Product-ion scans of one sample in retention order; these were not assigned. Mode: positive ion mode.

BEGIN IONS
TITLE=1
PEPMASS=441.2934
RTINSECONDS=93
114.0902 5
158.9657 16
169.1329 5
171.0019 4
175.0343 4
210.0501 6
226.9519 8
236.0327 98
237.0322 7
238.0298 5
304.0219 10
307.0692 10
315.1564 5
344.1828 5
372.1032 5
441.2968 100
END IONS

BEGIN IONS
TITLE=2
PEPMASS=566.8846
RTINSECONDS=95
156.0033 21
158.9643 46
177.9850 11
223.9906 8
226.9523 100
227.9570 5
236.0334 9
245.9718 10
291.9774 19
294.9395 5
362.9258 5
END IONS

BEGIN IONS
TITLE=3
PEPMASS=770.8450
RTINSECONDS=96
156.0016 10
158.9651 25
175.0351 21
226.9517 100
236.0318 30
237.0340 7
245.9829 8
249.0619 6
262.0087 8
291.0920 6
291.9799 28
294.9402 20
313.9556 5
362.9268 28
363.9294 6
370.0993 7
372.0100 8
381.9432 6
385.0405 11
389.1314 8
412.1231 6
426.8459 7
427.9538 14
430.9142 28
437.0400 6
449.9352 8
464.9870 6
490.0118 6
498.9000 12
505.0712 6
568.6523 6
575.9681 7
583.9518 6
585.9036 6
604.0717 6
638.2328 6
END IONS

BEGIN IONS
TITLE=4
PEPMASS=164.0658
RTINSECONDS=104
96.0530 4
98.0933 4
101.0377 16
102.0472 15
103.0530 18
105.0444 9
106.0624 5
107.0595 10
108.0775 5
109.0499 4
116.0495 7
117.0567 58
118.0639 100
119.0721 49
119.1198 6
120.0780 14
121.0641 5
122.0594 17
122.1158 5
123.0647 8
125.0645 5
128.0515 6
129.0449 17
135.0908 8
137.1118 4
144.0798 4
146.0598 43
147.0612 7
149.0495 4
164.0693 20
END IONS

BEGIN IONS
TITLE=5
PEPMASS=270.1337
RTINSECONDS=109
107.0594 13
135.0910 29
163.0867 100
164.0900 8
270.1371 4
END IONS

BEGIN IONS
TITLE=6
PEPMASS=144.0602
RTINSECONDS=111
98.0584 35
100.0148 11
102.0104 16
102.9281 7
102.9443 5
103.0542 100
105.0435 15
105.0721 9
109.0742 12
113.0275 9
114.1037 7
115.0544 23
117.0557 19
117.9702 14
118.0619 6
120.0816 6
122.0825 10
128.9469 9
131.0466 15
132.0412 8
134.9291 9
137.1051 17
140.0508 9
142.0634 8
END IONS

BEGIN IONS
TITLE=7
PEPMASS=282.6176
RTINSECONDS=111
98.0579 6
98.0955 5
105.0327 7
112.0868 6
115.0552 6
120.0806 7
127.0519 7
127.0867 4
129.1016 6
133.0313 4
134.0966 4
142.0412 6
155.0582 7
160.0794 14
165.0699 5
178.0765 4
190.0808 8
191.0854 71
192.0930 100
193.0964 20
202.0772 22
203.0845 46
204.0930 18
205.1006 23
206.1055 5
219.0809 6
220.0883 98
221.0918 29
231.0820 5
235.1111 11
END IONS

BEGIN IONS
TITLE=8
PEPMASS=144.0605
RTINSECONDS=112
95.0488 5
95.0658 10
97.0752 10
98.0593 45
98.0743 7
100.9463 5
102.0427 10
103.0540 100
104.8678 5
106.0469 7
113.0262 6
115.0534 4
116.0479 9
117.0570 23
118.0652 4
118.9417 4
120.0225 7
120.0803 6
121.0727 11
128.0382 5
133.9615 9
137.1072 9
139.0490 5
END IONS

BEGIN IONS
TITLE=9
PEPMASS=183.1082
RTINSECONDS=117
97.9678 6
101.0017 5
103.0527 6
105.0569 5
105.0683 5
120.0802 47
122.0961 100
123.1000 7
124.0392 13
147.0935 5
END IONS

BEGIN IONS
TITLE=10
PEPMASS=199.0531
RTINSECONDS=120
95.0592 14
97.0774 13
97.9677 12
98.0607 100
100.0743 25
103.0531 26
103.9229 13
105.0440 23
106.9899 20
108.0459 13
109.0898 17
114.9757 12
115.0527 14
116.0566 13
120.0817 19
122.0885 14
123.0907 31
124.1102 62
125.0423 12
125.0673 22
129.0710 17
130.0725 17
135.0908 15
137.0692 19
138.0755 14
141.0556 12
149.0689 14
153.0671 17
154.0723 83
156.1080 15
167.1053 17
169.1320 34
176.9861 13
191.1148 14
196.0931 13
197.1280 84
END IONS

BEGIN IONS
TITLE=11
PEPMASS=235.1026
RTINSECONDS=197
100.0742 5
108.0436 31
109.0506 7
110.0590 7
120.0435 17
122.0600 7
136.0388 100
137.0419 7
138.0541 8
146.0594 9
148.0387 12
161.1077 4
174.0903 5
189.0657 28
189.1021 10
190.0685 4
217.0974 50
218.1006 7
END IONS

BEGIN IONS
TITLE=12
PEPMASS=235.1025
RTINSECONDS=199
100.0741 5
108.0436 31
110.0592 5
120.0438 12
122.0604 5
136.0387 100
137.0419 8
138.0540 9
146.0602 8
148.0391 8
189.0659 20
189.1026 8
217.0973 42
218.0997 4
END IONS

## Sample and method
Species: Photorhabdus or Xenorhabdus
Mass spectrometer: impact
Preparation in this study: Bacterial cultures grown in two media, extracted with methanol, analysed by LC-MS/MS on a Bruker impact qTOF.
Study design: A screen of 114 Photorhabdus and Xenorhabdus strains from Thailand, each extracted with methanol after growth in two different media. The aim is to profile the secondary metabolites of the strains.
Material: bacterial culture extract
Extract: methanol
Method: Bruker impact qTOF LC-MS/MS
Dataset: PhotoXeno Thai screen
Accession: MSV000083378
